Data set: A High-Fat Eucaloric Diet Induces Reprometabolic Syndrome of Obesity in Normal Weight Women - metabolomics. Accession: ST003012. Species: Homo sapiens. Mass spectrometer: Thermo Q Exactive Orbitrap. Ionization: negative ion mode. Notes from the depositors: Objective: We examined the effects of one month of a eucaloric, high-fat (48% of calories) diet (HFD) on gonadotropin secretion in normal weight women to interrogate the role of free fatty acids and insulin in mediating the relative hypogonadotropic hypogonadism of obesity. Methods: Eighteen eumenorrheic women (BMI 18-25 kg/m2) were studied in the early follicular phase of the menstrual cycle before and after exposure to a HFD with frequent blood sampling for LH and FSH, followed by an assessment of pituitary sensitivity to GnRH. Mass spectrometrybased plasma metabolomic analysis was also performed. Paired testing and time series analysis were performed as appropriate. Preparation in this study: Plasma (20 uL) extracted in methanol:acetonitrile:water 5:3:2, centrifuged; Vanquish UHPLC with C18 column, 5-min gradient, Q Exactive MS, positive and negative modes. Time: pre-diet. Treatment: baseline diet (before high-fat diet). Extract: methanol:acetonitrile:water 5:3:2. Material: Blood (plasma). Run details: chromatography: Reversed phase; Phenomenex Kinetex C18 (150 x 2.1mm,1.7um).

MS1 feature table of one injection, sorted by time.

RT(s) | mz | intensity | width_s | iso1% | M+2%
104 | 135.019 | 5.7e4 | 7 | - | -
104 | 339.058 | 5.1e4 | 2 | - | -
104 | 176.046 | 4.0e4 | 4 | - | -
104 | 149.035 | 4.0e4 | 4 | - | -
104 | 66.008 | 3.7e4 | 5 | - | -
104 | 165.041 | 3.5e4 | 5 | - | -
104 | 347.003 | 3.4e4 | 2 | - | -
104 | 235.073 | 2.9e4 | 2 | - | -
104 | 155.107 | 2.8e4 | 2 | - | -
104 | 177.041 | 2.4e4 | 3 | - | -
104 | 191.019 | 2.1e4 | 5 | - | -
105 | 263.628 | 3.4e5 | 2 | 32 | -
105 | 311.666 | 2.9e5 | 2 | 29 | -
105 | 385.170 | 2.1e5 | 2 | - | -
105 | 185.074 | 7.8e4 | 2 | - | -
105 | 227.129 | 6.6e4 | 5 | - | -
105 | 247.137 | 6.2e4 | 2 | - | -
105 | 243.909 | 4.5e4 | 5 | - | -
105 | 193.926 | 2.4e4 | 4 | - | -
105 | 304.153 | 2.8e5 | 1 | - | -
105 | 121.039 | 2.4e5 | 7 | - | -
105 | 462.178 | 2.1e5 | 2 | - | -
105 | 228.160 | 1.9e5 | 2 | - | -
105 | 119.024 | 1.4e5 | 5 | - | -
105 | 133.040 | 8.5e4 | 7 | - | -
105 | 415.219 | 7.7e4 | 2 | - | -
105 | 239.129 | 6.2e4 | 2 | - | -
105 | 135.030 | 5.5e4 | 6 | - | -
105 | 124.039 | 4.1e4 | 8 | - | -
105 | 135.066 | 3.7e4 | 3 | - | -
105 | 192.077 | 3.5e4 | 6 | - | -
105 | 132.019 | 3.1e4 | 4 | - | -
105 | 181.072 | 2.9e4 | 3 | - | -
105 | 217.073 | 2.8e4 | 2 | - | -
105 | 140.034 | 2.8e4 | 6 | - | -
105 | 126.904 | 2.3e4 | 6 | - | -
105 | 180.041 | 2.3e4 | 5 | - | -
105 | 156.077 | 2.2e4 | 3 | - | -
106 | 383.154 | 2.2e5 | 2 | - | -
106 | 171.047 | 2.0e5 | 6 | 20 | 24
106 | 179.057 | 1.9e5 | 2 | - | -
106 | 387.185 | 1.8e5 | 2 | - | -
106 | 241.145 | 1.6e5 | 4 | - | -
106 | 175.062 | 1.2e5 | 6 | - | -
106 | 331.177 | 1.1e5 | 2 | - | -
106 | 141.127 | 1.1e5 | 2 | - | -
106 | 149.046 | 1.1e5 | 7 | - | -
106 | 160.051 | 7.6e4 | 6 | - | -
106 | 201.113 | 7.5e4 | 3 | - | -
106 | 112.050 | 6.5e4 | 10 | - | -
106 | 174.107 | 6.3e4 | 8 | - | -
106 | 195.086 | 6.3e4 | 7 | - | -
106 | 151.062 | 5.1e4 | 6 | - | -
106 | 84.019 | 4.7e4 | 6 | - | -
106 | 567.318 | 4.2e4 | 3 | - | -
106 | 235.064 | 3.9e4 | 2 | - | -
106 | 79.029 | 3.9e4 | 7 | - | -
106 | 283.155 | 3.8e4 | 4 | - | -
106 | 206.944 | 3.5e4 | 5 | - | -
106 | 160.938 | 3.1e4 | 5 | - | -
106 | 163.076 | 1.1e5 | 2 | - | -
106 | 156.954 | 1.0e5 | 6 | - | -
106 | 261.153 | 1.0e5 | 2 | - | -
106 | 263.129 | 6.8e4 | 2 | - | -
106 | 90.008 | 5.0e4 | 5 | - | -
106 | 67.029 | 5.0e4 | 8 | - | -
106 | 188.057 | 3.4e4 | 3 | - | -
106 | 253.145 | 3.2e4 | 5 | - | -
106 | 194.876 | 3.0e4 | 5 | - | -
106 | 83.026 | 2.6e4 | 2 | - | -
106 | 515.287 | 1.2e5 | 2 | - | -
106 | 240.161 | 9.2e4 | 2 | - | -
106 | 104.024 | 8.0e4 | 7 | - | -
106 | 352.086 | 7.8e4 | 1 | - | -
106 | 237.062 | 7.5e4 | 3 | - | -
106 | 65.997 | 6.9e4 | 10 | - | -
106 | 94.028 | 6.7e4 | 8 | - | -
106 | 157.061 | 5.8e4 | 8 | - | -
106 | 150.961 | 5.5e4 | 6 | - | -
106 | 178.962 | 5.3e4 | 7 | - | -
106 | 411.186 | 4.7e4 | 1 | - | -
106 | 318.169 | 4.6e4 | 1 | - | -
106 | 205.073 | 4.4e4 | 7 | - | -
106 | 190.073 | 4.2e4 | 6 | - | -
106 | 197.118 | 3.9e4 | 3 | - | -
106 | 122.966 | 3.4e4 | 3 | - | -
106 | 89.013 | 3.1e4 | 5 | - | -
107 | 255.631 | 4.0e5 | 2 | 32 | -
107 | 413.201 | 2.0e5 | 2 | - | -
107 | 298.943 | 2.0e5 | 1 | - | -
107 | 269.080 | 1.4e5 | 2 | - | -
107 | 174.954 | 1.2e5 | 9 | - | -
107 | 464.302 | 1.1e5 | 2 | - | -
107 | 175.076 | 9.7e4 | 2 | - | -
107 | 184.052 | 7.2e4 | 1 | - | -
107 | 319.195 | 6.6e4 | 1 | - | -
107 | 80.024 | 6.2e4 | 9 | - | -
107 | 313.079 | 4.0e4 | 2 | - | -
107 | 142.040 | 3.9e4 | 4 | - | -
107 | 204.970 | 3.3e4 | 6 | - | -
107 | 133.059 | 3.1e4 | 3 | - | -
107 | 325.075 | 3.0e5 | 2 | - | -
107 | 313.049 | 1.5e5 | 2 | - | -
107 | 497.276 | 1.5e5 | 2 | - | -
107 | 499.292 | 1.4e5 | 2 | - | -
107 | 311.091 | 1.3e5 | 2 | - | -
107 | 244.908 | 1.2e5 | 1 | - | -
107 | 246.905 | 1.2e5 | 1 | - | -
107 | 275.169 | 9.7e4 | 2 | - | -
107 | 116.923 | 8.9e4 | 6 | - | -
107 | 283.192 | 8.7e4 | 3 | - | -
107 | 465.250 | 7.9e4 | 2 | - | -
107 | 254.961 | 7.9e4 | 7 | - | -
107 | 253.057 | 7.6e4 | 4 | - | -
107 | 313.070 | 7.6e4 | 2 | - | -
107 | 337.068 | 6.7e4 | 1 | - | -
107 | 202.063 | 6.7e4 | 2 | - | -
107 | 211.134 | 6.6e4 | 6 | - | -
107 | 347.057 | 5.8e4 | 1 | - | -
107 | 299.062 | 5.1e4 | 5 | - | -
107 | 365.062 | 4.7e4 | 2 | - | -
107 | 183.138 | 4.6e4 | 3 | - | -
107 | 165.091 | 3.4e5 | 3 | - | -
107 | 371.190 | 2.4e5 | 2 | - | -
107 | 627.376 | 9.8e4 | 2 | - | -
107 | 235.046 | 7.0e4 | 3 | - | -
107 | 168.077 | 4.2e4 | 8 | - | -
107 | 198.965 | 4.0e4 | 6 | - | -
107 | 137.071 | 3.1e4 | 5 | - | -
108 | 152.977 | 3.0e5 | 11 | - | -
108 | 199.133 | 2.9e5 | 6 | - | -
108 | 76.968 | 2.8e5 | 5 | - | -
108 | 129.054 | 2.6e5 | 25 | - | -
108 | 176.983 | 2.5e5 | 10 | - | -
108 | 227.041 | 2.2e5 | 3 | - | -
108 | 72.008 | 2.1e5 | 28 | - | -
108 | 95.979 | 2.0e5 | 8 | - | -
108 | 167.019 | 1.7e5 | 3 | - | -
108 | 100.984 | 1.6e5 | 8 | - | -
108 | 240.945 | 1.6e5 | 9 | - | -
108 | 96.976 | 1.5e5 | 7 | - | -
108 | 253.108 | 1.4e5 | 2 | - | -
108 | 289.185 | 1.2e5 | 2 | - | -
108 | 362.970 | 9.0e4 | 1 | - | -
108 | 125.071 | 8.3e4 | 5 | - | -
108 | 96.968 | 6.7e4 | 9 | - | -
108 | 152.938 | 6.3e4 | 7 | - | -
108 | 148.039 | 6.0e4 | 1 | - | -
108 | 156.998 | 5.6e4 | 21 | - | -
108 | 178.902 | 5.6e4 | 5 | - | -
108 | 232.925 | 5.5e4 | 16 | - | -
108 | 142.982 | 4.7e4 | 8 | - | -
108 | 189.058 | 4.7e4 | 6 | - | -
108 | 197.154 | 4.7e4 | 4 | - | -
108 | 188.939 | 3.8e4 | 6 | - | -
108 | 125.054 | 3.8e4 | 6 | - | -
108 | 145.032 | 3.4e4 | 5 | - | -
108 | 96.983 | 3.3e4 | 3 | - | -
108 | 157.068 | 3.3e5 | 4 | 16 | -
108 | 399.222 | 2.4e5 | 2 | - | -
108 | 507.224 | 2.3e5 | 2 | 30 | -
108 | 213.149 | 2.3e5 | 3 | - | -
108 | 128.034 | 2.3e5 | 21 | - | -
108 | 235.101 | 2.2e5 | 4 | - | -
108 | 154.946 | 2.0e5 | 9 | - | -
108 | 173.957 | 1.7e5 | 8 | - | -
108 | 213.025 | 1.7e5 | 3 | - | -
108 | 159.084 | 1.6e5 | 3 | - | -
108 | 218.950 | 1.6e5 | 10 | - | -
108 | 215.165 | 1.6e5 | 2 | - | -
108 | 282.208 | 1.5e5 | 2 | - | -
108 | 221.085 | 1.4e5 | 4 | - | -
108 | 190.954 | 1.3e5 | 8 | - | -
108 | 138.909 | 1.3e5 | 6 | - | -
108 | 156.920 | 1.2e5 | 6 | - | -
108 | 194.940 | 1.2e5 | 7 | - | -
108 | 269.132 | 1.1e5 | 1 | - | -
108 | 183.175 | 9.8e4 | 4 | - | -
108 | 347.226 | 9.2e4 | 1 | - | -
108 | 493.206 | 8.5e4 | 1 | - | -
108 | 206.897 | 8.2e4 | 7 | - | -
108 | 163.967 | 8.2e4 | 9 | - | -
108 | 249.153 | 7.7e4 | 1 | - | -
108 | 230.955 | 6.8e4 | 9 | - | -
108 | 257.176 | 6.8e4 | 5 | - | -
108 | 232.979 | 6.4e4 | 8 | - | -
108 | 255.073 | 5.9e4 | 2 | - | -
108 | 81.044 | 5.8e4 | 8 | - | -
108 | 164.964 | 5.6e4 | 8 | - | -
108 | 136.990 | 5.5e4 | 7 | - | -
108 | 211.170 | 5.0e4 | 2 | - | -
108 | 192.082 | 4.5e4 | 3 | - | -
108 | 92.973 | 3.7e4 | 7 | - | -
108 | 285.208 | 3.6e4 | 2 | - | -
108 | 112.998 | 3.3e4 | 15 | - | -
108 | 125.023 | 2.9e4 | 3 | - | -
108 | 448.307 | 3.9e5 | 2 | 29 | -
108 | 395.190 | 1.5e5 | 2 | - | -
108 | 219.088 | 5.7e4 | 2 | - | -
108 | 495.260 | 5.6e4 | 2 | - | -
